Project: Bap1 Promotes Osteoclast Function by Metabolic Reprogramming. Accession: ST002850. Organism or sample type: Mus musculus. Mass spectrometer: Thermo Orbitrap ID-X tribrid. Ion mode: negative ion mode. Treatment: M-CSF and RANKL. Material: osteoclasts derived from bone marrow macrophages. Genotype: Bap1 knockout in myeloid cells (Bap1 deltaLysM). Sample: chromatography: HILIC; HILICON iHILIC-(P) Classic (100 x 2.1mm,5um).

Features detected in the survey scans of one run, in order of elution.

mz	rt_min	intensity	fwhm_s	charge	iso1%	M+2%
166.963	11.75	9.8e3	10	-	-	-
628.831	11.75	9.5e3	14	-	-	-
324.885	11.75	8.8e3	12	-	-	-
426.851	11.75	7.7e3	9	-	-	-
479.832	11.75	6.3e3	8	-	-	-
340.881	11.75	6.1e3	12	-	-	-
298.906	11.75	5.2e3	22	-	-	-
420.865	11.75	4.3e3	13	-	-	-
315.401	11.75	4.2e3	7	-	-	-
269.959	11.77	4.1e4	15	-	-	-
559.816	11.77	4.0e4	10	-	-	-
522.860	11.77	3.9e4	14	-	-	-
359.891	11.77	3.9e4	14	-	-	-
348.387	11.77	3.8e4	10	2	53	-
458.911	11.77	3.6e4	14	-	-	-
227.948	11.77	3.4e4	15	-	-	-
652.783	11.77	3.0e4	10	1	41	55
588.830	11.77	2.9e4	14	-	-	-
579.813	11.77	2.7e4	8	1	17	-
368.383	11.77	2.6e4	10	2	63	-
396.902	11.77	2.5e4	10	-	-	-
230.947	11.77	2.3e4	17	-	-	-
203.987	11.77	2.2e4	17	-	-	-
665.772	11.77	2.1e4	8	-	-	-
232.966	11.77	2.1e4	17	-	-	-
498.905	11.77	2.1e4	10	-	-	-
338.930	11.77	2.0e4	12	-	-	-
484.853	11.77	2.0e4	17	-	-	-
399.882	11.77	1.8e4	12	-	-	-
378.922	11.77	1.4e4	14	-	-	-
694.803	11.77	1.3e4	8	-	-	-
498.899	11.77	1.3e4	17	-	-	-
309.951	11.77	1.3e4	14	-	-	-
620.807	11.77	1.3e4	7	-	-	-
468.857	11.77	1.2e4	8	-	-	-
683.442	11.77	1.1e4	8	-	-	-
567.832	11.77	1.1e4	10	-	-	-
393.864	11.77	1.1e4	8	-	-	-
465.857	11.77	1.1e4	7	-	-	-
375.923	11.77	1.0e4	15	-	-	-
429.887	11.77	1.0e4	14	-	-	-
425.900	11.77	1.0e4	12	-	-	-
364.877	11.77	1.0e4	12	-	-	-
356.403	11.77	9.3e3	8	-	-	-
526.829	11.77	8.9e3	12	-	-	-
68.089	11.77	8.9e3	12	-	-	-
564.877	11.77	8.4e3	15	-	-	-
118.952	11.77	8.1e3	17	-	-	-
373.867	11.77	7.8e3	12	-	-	-
560.318	11.77	7.5e3	12	-	-	-
180.926	11.77	7.4e3	17	-	-	-
417.901	11.77	7.1e3	12	-	-	-
312.939	11.77	6.8e3	17	-	-	-
484.887	11.77	6.7e3	12	-	-	-
444.893	11.77	6.6e3	15	-	-	-
247.985	11.77	5.5e3	19	-	-	-
474.941	11.77	4.5e3	9	-	-	-
142.012	11.77	4.4e3	17	-	-	-
340.916	11.77	4.2e3	17	-	-	-
588.838	11.80	4.2e4	12	-	-	-
718.753	11.80	3.9e4	10	-	-	-
652.792	11.80	3.6e4	12	1	49	47
268.921	11.80	3.0e4	15	-	-	-
665.782	11.80	2.9e4	10	-	-	-
206.950	11.80	2.7e4	15	-	-	-
270.939	11.80	2.6e4	15	-	-	-
173.497	11.80	2.6e4	17	-	-	-
484.847	11.80	2.3e4	13	-	-	-
401.370	11.80	2.3e4	12	-	-	-
335.905	11.80	2.2e4	10	-	-	-
248.961	11.80	2.1e4	15	-	-	-
402.883	11.80	2.1e4	15	-	-	-
453.848	11.80	2.1e4	12	-	-	-
295.405	11.80	1.8e4	10	-	-	-
579.805	11.80	1.8e4	10	1	26	-
144.979	11.80	1.6e4	13	-	-	-
166.961	11.80	1.6e4	19	-	-	-
335.930	11.80	1.6e4	14	-	-	-
564.869	11.80	1.5e4	14	-	-	-
685.778	11.80	1.5e4	10	-	-	-
468.853	11.80	1.4e4	14	-	-	-
144.973	11.80	1.4e4	15	-	-	-
354.925	11.80	1.4e4	13	-	-	-
228.925	11.80	1.4e4	17	-	-	-
188.944	11.80	1.3e4	17	-	-	-
188.934	11.80	1.3e4	19	-	-	-
758.758	11.80	1.3e4	10	-	-	-
80.012	11.80	1.2e4	17	-	-	-
449.883	11.80	1.1e4	8	-	-	-
409.385	11.80	1.1e4	10	-	-	-
444.896	11.80	1.0e4	12	-	-	-
188.946	11.80	9.3e3	15	-	-	-
343.920	11.80	8.9e3	10	-	-	-
294.894	11.80	8.7e3	12	-	-	-
228.941	11.80	8.6e3	12	-	-	-
182.005	11.80	8.5e3	19	-	-	-
378.887	11.80	8.0e3	7	-	-	-
508.851	11.80	5.9e3	14	-	-	-
68.090	11.80	5.6e3	8	-	-	-
242.945	11.80	5.4e3	17	-	-	-
502.867	11.80	5.3e3	12	-	-	-
68.089	11.80	5.1e3	10	-	-	-
268.933	11.80	4.7e3	10	-	-	-
481.887	11.80	4.3e3	12	-	-	-
82.975	11.80	3.6e3	12	-	-	-
824.715	11.83	3.3e4	14	-	-	-
164.976	11.83	2.9e4	12	-	-	-
458.908	11.83	2.6e4	17	-	-	-
81.991	11.83	2.2e4	15	-	-	-
559.809	11.83	2.0e4	10	-	-	-
250.940	11.83	2.0e4	15	-	-	-
604.812	11.83	1.8e4	13	-	-	-
461.837	11.83	1.4e4	13	-	-	-
628.822	11.83	1.3e4	12	-	-	-
673.768	11.83	1.3e4	10	-	-	-
131.968	11.83	1.2e4	17	-	-	-
567.798	11.83	9.6e3	8	-	-	-
144.980	11.83	8.6e3	15	-	-	-
312.914	11.83	8.0e3	12	-	-	-
694.791	11.83	7.5e3	10	-	-	-
294.913	11.83	7.4e3	14	-	-	-
441.893	11.83	6.1e3	15	-	-	-
328.984	11.83	5.6e3	12	-	-	-
404.890	11.83	5.4e3	12	-	-	-
246.898	11.83	4.8e3	15	-	-	-
536.811	11.83	4.2e3	17	-	-	-
163.994	11.86	3.7e4	20	-	-	-
124.002	11.86	3.2e4	13	-	-	-
734.739	11.86	3.1e4	10	-	-	-
620.786	11.86	2.4e4	12	-	-	-
416.871	11.86	2.4e4	10	-	-	-
168.973	11.86	2.2e4	19	-	-	-
399.885	11.86	2.1e4	14	-	-	-
396.875	11.86	2.1e4	12	-	-	-
211.953	11.86	2.0e4	17	-	-	-
840.704	11.86	1.9e4	10	-	-	-
311.938	11.86	1.9e4	17	-	-	-
229.966	11.86	1.8e4	14	-	-	-
166.954	11.86	1.6e4	22	-	-	-
587.792	11.86	1.4e4	10	-	-	-
661.788	11.86	1.3e4	8	-	-	-
668.756	11.86	1.3e4	7	-	-	-
474.884	11.86	1.2e4	12	-	-	-
162.964	11.86	1.2e4	15	-	-	-
109.986	11.86	1.2e4	19	-	-	-
226.979	11.86	1.1e4	20	-	-	-
489.853	11.86	9.8e3	8	-	-	-
449.862	11.86	9.4e3	14	-	-	-
108.007	11.86	8.9e3	15	-	-	-
409.356	11.86	8.2e3	15	-	-	-
124.983	11.86	8.0e3	19	-	-	-
640.782	11.86	7.5e3	8	-	-	-
437.875	11.86	7.2e3	7	-	-	-
253.964	11.86	6.7e3	14	-	-	-
124.972	11.86	6.4e3	27	-	-	-
286.925	11.86	6.3e3	20	-	-	-
389.389	11.86	5.3e3	13	-	-	-
726.740	11.86	5.0e3	12	-	-	-
328.899	11.86	4.5e3	12	-	-	-
562.794	11.89	3.3e4	10	-	-	-
498.842	11.89	3.3e4	12	-	-	-
538.834	11.89	2.6e4	12	-	-	-
363.888	11.89	2.2e4	12	-	-	-
228.926	11.89	1.4e4	17	-	-	-
668.766	11.89	1.3e4	12	-	-	-
368.384	11.89	1.1e4	5	-	-	-
583.777	11.89	8.0e3	10	-	-	-
165.973	11.89	7.9e3	15	-	-	-
484.828	11.89	7.7e3	10	-	-	-
514.877	11.89	7.4e3	15	-	-	-
417.343	11.89	7.1e3	7	-	-	-
164.975	11.89	6.9e3	19	-	-	-
644.806	11.89	6.5e3	10	-	-	-
376.371	11.89	6.4e3	8	-	-	-
99.043	11.89	4.2e3	27	-	-	-
375.844	11.89	3.3e3	14	-	-	-
562.800	11.91	3.9e4	13	-	-	-
266.914	11.91	3.5e4	12	-	-	-
538.840	11.91	2.5e4	15	-	-	-
500.825	11.91	2.2e4	10	-	-	-
416.870	11.91	2.2e4	15	-	-	-
312.893	11.91	2.0e4	14	-	-	-
200.942	11.91	1.8e4	14	-	-	-
424.856	11.91	1.6e4	8	-	-	-
644.738	11.91	1.6e4	14	-	-	-
408.912	11.91	1.6e4	10	-	-	-
98.022	11.91	1.5e4	19	-	-	-
293.899	11.91	1.3e4	17	-	-	-
750.700	11.91	1.3e4	5	-	-	-
260.937	11.91	1.3e4	15	-	-	-
604.803	11.91	1.3e4	8	-	-	-
378.865	11.91	1.3e4	10	-	-	-
144.972	11.91	1.1e4	24	-	-	-
404.861	11.91	1.0e4	8	-	-	-
356.374	11.91	1.0e4	12	-	-	-
469.822	11.91	8.7e3	8	-	-	-
636.751	11.91	8.6e3	7	-	-	-
418.857	11.91	8.4e3	13	-	-	-
484.832	11.91	7.4e3	7	-	-	-
384.893	11.91	6.8e3	17	-	-	-
460.868	11.91	4.6e3	10	-	-	-
206.911	11.94	4.1e4	17	-	-	-
424.829	11.94	4.0e4	10	1	15	-
72.970	11.94	3.5e4	8	-	-	-
644.747	11.94	3.4e4	12	-	-	-
383.856	11.94	3.1e4	10	-	-	-
538.783	11.94	3.0e4	15	-	-	-
538.777	11.94	2.8e4	14	-	-	-
472.807	11.94	2.7e4	15	-	-	-
272.901	11.94	2.7e4	15	-	-	-
448.847	11.94	2.4e4	14	-	-	-
206.929	11.94	2.0e4	15	-	-	-
368.919	11.94	1.9e4	12	-	-	-
734.726	11.94	1.9e4	12	-	-	-
371.846	11.94	1.9e4	8	-	-	-
578.775	11.94	1.8e4	14	-	-	-
578.767	11.94	1.7e4	12	-	-	-
309.894	11.94	1.7e4	12	-	-	-
352.868	11.94	1.6e4	14	-	-	-
269.901	11.94	1.5e4	17	-	-	-
514.816	11.94	1.4e4	14	-	-	-
302.948	11.94	1.3e4	14	-	-	-
196.983	11.94	1.3e4	17	-	-	-
554.813	11.94	1.3e4	8	-	-	-
359.870	11.94	1.3e4	8	-	-	-
180.932	11.94	1.3e4	17	-	-	-
856.677	11.94	1.3e4	8	-	-	-
372.877	11.94	1.2e4	8	-	-	-
163.937	11.94	1.2e4	17	-	-	-
750.713	11.94	1.2e4	19	-	-	-
516.801	11.94	1.1e4	14	-	-	-
264.935	11.94	1.1e4	15	-	-	-
636.760	11.94	1.1e4	12	-	-	-
371.875	11.94	1.1e4	12	-	-	-
391.842	11.94	1.1e4	10	-	-	-
180.961	11.94	1.1e4	19	-	-	-
218.927	11.94	1.0e4	12	-	-	-
262.955	11.94	1.0e4	14	-	-	-
370.898	11.94	1.0e4	8	-	-	-
242.952	11.94	9.6e3	12	-	-	-
222.943	11.94	9.0e3	14	-	-	-
253.906	11.94	8.9e3	12	-	-	-
540.781	11.94	8.6e3	7	-	-	-
198.963	11.94	7.9e3	12	-	-	-
415.858	11.94	7.8e3	12	-	-	-
580.843	11.94	7.1e3	12	-	-	-
206.917	11.94	6.9e3	14	-	-	-
490.857	11.94	6.4e3	7	-	-	-
766.674	11.94	6.1e3	15	-	-	-
500.803	11.94	4.6e3	10	-	-	-
530.854	11.94	3.9e3	14	-	-	-
363.860	11.97	3.7e4	14	1	24	-
472.810	11.97	2.9e4	14	-	-	-
166.936	11.97	2.2e4	17	-	-	-
95.986	11.97	2.2e4	17	-	-	-
262.878	11.97	2.0e4	15	-	-	-
304.870	11.97	1.6e4	14	-	-	-
448.791	11.97	1.6e4	15	-	-	-
514.822	11.97	1.6e4	14	-	-	-
187.934	11.97	1.3e4	14	-	-	-
156.991	11.97	1.2e4	15	-	-	-
100.965	11.97	1.1e4	21	-	-	-
368.841	11.97	1.0e4	12	-	-	-
530.792	11.97	1.0e4	8	-	-	-
516.795	11.97	9.3e3	14	-	-	-
282.888	11.97	7.4e3	12	-	-	-
660.722	11.97	7.2e3	12	-	-	-
684.741	11.97	6.5e3	10	-	-	-
354.904	11.97	5.3e3	12	-	-	-
379.833	11.97	5.0e3	14	-	-	-
532.775	11.97	5.0e3	12	-	-	-
134.973	11.97	4.6e3	25	-	-	-
74.962	11.97	3.3e3	24	-	-	-
194.908	12.00	1.8e4	16	-	-	-
342.825	12.00	1.6e4	14	-	-	-
382.818	12.00	1.6e4	14	-	-	-
144.954	12.00	1.5e4	21	-	-	-
448.787	12.00	1.4e4	14	-	-	-
554.749	12.00	1.1e4	12	-	-	-
140.940	12.00	1.1e4	21	-	-	-
205.917	12.00	1.1e4	19	-	-	-
554.806	12.00	1.0e4	12	-	-	-
203.929	12.00	8.5e3	19	-	-	-
594.748	12.00	7.4e3	10	-	-	-
196.926	12.00	7.1e3	16	-	-	-
139.975	12.00	6.7e3	19	-	-	-
328.867	12.00	6.6e3	10	-	-	-
304.888	12.00	5.7e3	10	-	-	-
424.886	12.00	3.6e3	7	-	-	-
198.905	12.03	2.4e4	19	-	-	-
554.756	12.03	1.4e4	12	-	-	-
274.887	12.03	9.5e3	19	-	-	-
236.919	12.03	9.3e3	14	-	-	-
660.712	12.03	8.2e3	16	-	-	-
154.915	12.03	6.3e3	18	-	-	-
530.796	12.03	5.2e3	7	-	-	-
300.872	12.03	5.0e3	14	-	-	-
288.875	12.03	4.6e3	14	-	-	-
320.843	12.03	4.1e3	14	-	-	-
285.875	12.03	3.9e3	12	-	-	-
74.991	12.03	3.6e3	10	-	-	-
196.906	12.03	3.6e3	12	-	-	-
276.854	12.06	1.1e4	16	-	-	-
236.861	12.06	1.1e4	16	-	-	-
464.823	12.06	5.5e3	10	-	-	-
160.953	12.06	5.5e3	9	-	-	-
358.856	12.06	5.2e3	10	-	-	-
122.970	12.06	4.5e3	12	-	-	-
99.008	12.06	4.4e3	16	-	-	-
204.919	12.06	4.2e3	12	-	-	-
440.804	12.06	3.9e3	12	-	-	-
380.852	12.06	3.7e3	10	-	-	-
318.864	12.06	3.5e3	12	-	-	-
280.921	12.06	3.5e3	9	-	-	-
118.964	12.06	3.4e3	12	-	-	-
116.962	12.08	4.4e3	7	-	-	-
164.982	12.08	3.7e3	12	-	-	-
130.041	12.08	2.3e3	45	-	-	-
93.009	12.11	1.9e4	14	-	-	-
218.921	12.11	6.2e3	14	-	-	-
340.858	12.11	2.8e3	11	-	-	-
294.916	12.11	2.2e3	24	-	-	-
118.952	12.11	1.8e3	9	-	-	-
234.895	12.14	3.7e3	13	-	-	-
100.989	12.14	2.0e3	15	-	-	-
84.991	12.17	2.1e4	9	-	-	-
296.895	12.17	1.2e3	15	-	-	-
72.970	12.21	3.2e4	15	-	-	-
290.862	12.21	1.5e3	15	-	-	-
98.025	12.24	2.5e4	13	-	-	-
112.052	12.27	1.9e4	10	-	-	-
212.913	12.27	1.8e4	22	-	-	-
160.954	12.27	2.1e3	15	-	-	-
93.009	12.30	3.2e4	15	-	-	-
123.902	12.33	1.3e4	15	-	-	-
87.009	12.33	1.1e4	6	-	-	-
94.993	12.33	8.1e3	15	-	-	-
90.010	12.33	6.4e3	118	-	-	-
396.825	12.33	1.4e3	8	-	-	-
112.986	12.37	3.4e4	21	-	-	-
157.052	12.37	2.4e3	54	-	-	-
94.992	12.40	7.7e3	8	-	-	-
78.959	12.40	3.1e3	24	-	-	-
116.960	12.43	4.2e4	10	-	-	-
75.009	12.43	1.7e4	17	-	-	-
91.030	12.43	1.4e4	15	-	-	-
93.019	12.43	4.0e3	30	-	-	-
93.001	12.46	2.1e4	30	1	4	-
88.041	12.46	2.1e4	12	-	-	-
134.047	12.46	1.8e4	13	-	-	-
141.021	12.46	3.7e3	77	-	-	-
205.160	12.46	2.6e3	87	-	-	-
196.867	12.46	2.0e3	19	-	-	-
133.052	12.46	1.9e3	60	-	-	-
113.055	12.46	1.3e3	23	-	-	-
166.957	12.49	2.0e4	29	-	-	-
123.902	12.49	1.7e4	37	-	-	-
135.045	12.49	1.0e4	60	-	-	-
113.036	12.49	8.5e3	59	-	-	-
364.877	12.49	2.6e3	27	-	-	-
298.906	12.49	2.5e3	71	-	-	-
432.841	12.49	1.7e3	106	-	-	-
446.824	12.49	1.6e3	21	-	-	-
156.951	12.49	1.4e3	17	-	-	-
77.014	12.49	1.3e3	15	-	-	-
157.062	12.49	1.2e3	17	-	-	-
149.945	12.49	1.2e3	48	-	-	-
89.024	12.53	3.4e4	10	-	-	-
83.025	12.53	3.1e4	15	-	-	-
97.041	12.53	8.7e3	34	-	-	-
96.977	12.53	6.2e3	29	-	-	-
238.892	12.53	2.3e3	85	-	-	-
151.061	12.53	2.1e3	23	-	-	-
430.849	12.53	1.8e3	48	-	-	-
267.233	12.53	1.2e3	19	-	-	-
203.834	12.53	1.2e3	31	-	-	-
104.025	12.53	1.2e3	48	-	-	-
130.931	12.56	1.4e3	54	-	-	-
107.036	12.56	1.2e3	13	-	-	-
121.041	12.59	1.9e4	25	-	-	-
87.009	12.59	1.2e4	13	-	-	-
214.833	12.59	2.7e3	25	-	-	-
212.835	12.59	2.2e3	37	-	-	-
172.063	12.59	2.0e3	33	-	-	-
410.858	12.59	1.3e3	144	-	-	-
112.052	12.62	2.1e4	23	-	-	-
324.885	12.62	2.8e3	42	-	-	-
159.066	12.62	1.9e3	46	-	-	-
340.916	12.62	1.8e3	31	-	-	-
302.903	12.62	1.6e3	42	-	-	-
158.047	12.62	1.2e3	42	-	-	-
136.048	12.62	1.2e3	27	-	-	-
248.973	12.65	1.4e3	23	-	-	-
159.031	12.65	1.2e3	38	-	-	-
202.079	12.65	1.2e3	71	-	-	-
82.041	12.69	8.7e3	12	-	-	-
156.950	12.69	1.6e3	35	-	-	-
89.024	12.72	3.3e4	19	-	-	-
123.902	12.72	1.5e4	23	-	-	-
460.831	12.72	1.3e3	95	-	-	-
